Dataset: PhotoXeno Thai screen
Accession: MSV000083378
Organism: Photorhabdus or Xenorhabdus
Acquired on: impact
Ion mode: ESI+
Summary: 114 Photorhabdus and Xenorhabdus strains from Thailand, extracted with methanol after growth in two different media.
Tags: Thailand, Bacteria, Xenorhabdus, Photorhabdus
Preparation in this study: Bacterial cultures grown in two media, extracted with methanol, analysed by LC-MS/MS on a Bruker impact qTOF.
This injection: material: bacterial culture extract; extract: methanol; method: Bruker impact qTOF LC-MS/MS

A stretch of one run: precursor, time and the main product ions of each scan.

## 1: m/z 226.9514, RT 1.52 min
peak 95.1313 7
peak 95.9933 11
peak 108.9859 38
peak 109.0994 17
peak 112.0965 10
peak 121.0876 8
peak 138.0520 17
peak 139.0560 28
peak 140.0332 9
peak 155.1156 8
peak 158.0746 9
peak 158.9638 100
peak 179.0378 13
peak 212.1664 8

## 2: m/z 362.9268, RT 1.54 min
peak 112.0127 7
peak 130.0623 1
peak 156.0025 23
peak 157.0075 2
peak 158.9641 100
peak 174.0111 1
peak 177.9854 12
peak 188.0711 2
peak 223.9896 2
peak 225.9931 1
peak 226.9511 23
peak 227.9557 1
peak 291.9736 1
peak 360.0138 1

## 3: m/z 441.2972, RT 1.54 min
peak 156.0036 6
peak 158.9640 3
peak 171.0038 5
peak 175.0338 9
peak 177.9855 5
peak 210.0475 4
peak 236.0322 3
peak 241.0498 4
peak 252.0589 4
peak 311.1776 3
peak 315.1540 12
peak 316.1579 5
peak 439.2791 4
peak 441.2968 100

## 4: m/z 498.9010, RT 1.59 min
peak 139.0563 11
peak 156.0025 100
peak 158.9641 56
peak 163.0347 14
peak 175.0336 20
peak 177.9850 45
peak 207.0594 10
peak 223.9917 21
peak 226.9524 40
peak 232.0703 10
peak 245.9739 10
peak 267.0463 45
peak 291.9806 27
peak 365.1071 91

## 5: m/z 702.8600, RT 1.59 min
peak 156.0017 100
peak 175.0329 45
peak 177.9849 88
peak 212.0668 23
peak 223.9904 35
peak 226.9538 49
peak 245.9713 21
peak 252.0585 29
peak 267.0515 20
peak 291.9788 52
peak 311.0002 36
peak 313.9622 23
peak 365.1095 29
peak 381.9466 34

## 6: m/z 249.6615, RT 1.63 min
peak 99.0538 27
peak 105.0684 16
peak 107.0481 100
peak 107.0836 11
peak 110.0710 14
peak 120.0798 18
peak 121.0276 97
peak 121.9686 16
peak 124.1108 38
peak 126.1010 27
peak 130.0862 11
peak 139.9788 14
peak 170.1179 14
peak 193.1331 23

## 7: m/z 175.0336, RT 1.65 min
peak 101.0019 100
peak 103.0534 73
peak 104.0559 15
peak 105.0678 52
peak 107.0847 15
peak 117.0700 27
peak 120.0793 33
peak 121.0629 27
peak 122.0934 21
peak 128.0600 25
peak 128.0876 17
peak 130.0632 25
peak 130.0804 16
peak 151.0734 22

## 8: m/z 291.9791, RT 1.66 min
peak 104.0514 26
peak 107.0477 30
peak 110.0707 27
peak 112.0124 47
peak 120.0799 34
peak 133.0307 38
peak 136.0632 58
peak 137.0746 27
peak 139.0386 24
peak 150.0553 25
peak 156.0027 100
peak 160.0910 29
peak 177.9850 42
peak 230.1381 31

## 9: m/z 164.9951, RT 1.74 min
peak 95.0466 17
peak 95.0839 15
peak 103.0530 55
peak 104.0568 7
peak 105.0427 28
peak 105.0694 36
peak 107.0479 100
peak 107.0841 24
peak 108.0495 11
peak 117.0678 8
peak 120.0802 27
peak 121.0763 8
peak 124.1109 29
peak 131.0471 11

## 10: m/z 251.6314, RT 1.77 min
peak 105.0685 9
peak 107.0847 26
peak 120.0798 6
peak 121.0274 100
peak 121.9682 9
peak 122.0302 12
peak 124.1118 68
peak 125.1146 7
peak 138.9709 9
peak 139.0978 6
peak 139.9780 9
peak 163.9975 7
peak 170.1171 22
peak 193.1334 27

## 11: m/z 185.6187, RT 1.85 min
peak 97.9686 5
peak 103.0537 10
peak 116.0479 28
peak 118.0636 6
peak 120.0798 56
peak 122.0951 100
peak 123.0978 10
peak 124.0385 14
peak 126.1026 8
peak 139.1208 5
peak 144.0440 34
peak 147.0906 6
peak 162.0557 21
peak 181.9810 5

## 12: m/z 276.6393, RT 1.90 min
peak 105.0693 20
peak 110.0959 29
peak 120.0796 47
peak 129.1005 27
peak 130.0489 24
peak 160.0804 20
peak 191.0845 62
peak 192.0930 100
peak 199.0573 24
peak 202.0784 20
peak 203.0842 33
peak 206.1532 25
peak 220.0885 96
peak 274.1162 21
